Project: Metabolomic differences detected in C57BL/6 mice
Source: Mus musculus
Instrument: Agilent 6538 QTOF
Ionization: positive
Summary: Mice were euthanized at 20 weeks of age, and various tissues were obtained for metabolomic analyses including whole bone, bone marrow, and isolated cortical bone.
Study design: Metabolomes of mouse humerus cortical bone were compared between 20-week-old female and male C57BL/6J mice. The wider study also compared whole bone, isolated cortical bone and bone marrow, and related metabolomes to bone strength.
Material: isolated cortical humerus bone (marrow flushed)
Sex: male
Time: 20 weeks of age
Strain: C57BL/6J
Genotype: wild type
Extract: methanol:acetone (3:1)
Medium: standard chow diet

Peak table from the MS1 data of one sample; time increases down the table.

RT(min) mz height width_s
2.30 274.271 2.2e3 33
2.30 505.852 1.8e3 11
2.30 353.112 1.7e3 8
2.32 106.108 8.5e3 18
2.32 517.218 6.0e3 18
2.32 641.323 4.7e3 15
2.32 184.089 4.5e3 33
2.32 379.188 3.1e3 15
2.32 109.084 3.0e3 46
2.32 202.175 2.6e3 57
2.32 1076.762 2.1e3 23
2.32 472.285 1.6e3 12
2.34 518.833 8.3e3 11
2.34 101.058 6.5e3 84
2.34 362.924 6.0e3 5
2.34 668.844 5.4e3 30
2.34 468.295 4.8e3 22
2.34 157.136 4.4e3 12
2.34 182.113 3.9e3 94
2.34 492.295 3.7e3 7
2.34 268.177 3.3e3 30
2.34 259.086 2.4e3 11
2.34 567.294 2.4e3 15
2.36 511.830 8.0e3 25
2.36 515.882 6.7e3 16
2.36 233.056 4.6e3 14
2.36 869.570 4.3e3 11
2.36 198.125 4.1e3 31
2.36 244.186 1.9e3 10
2.36 1144.755 1.8e3 14
2.39 482.803 8.6e3 26
2.39 736.831 5.6e3 26
2.39 232.149 5.2e3 34
2.39 787.831 4.2e3 20
2.39 497.315 4.0e3 27
2.39 478.397 3.8e3 15
2.39 957.785 3.4e3 25
2.39 997.688 2.6e3 16
2.39 991.784 2.3e3 11
2.39 1008.773 2.3e3 20
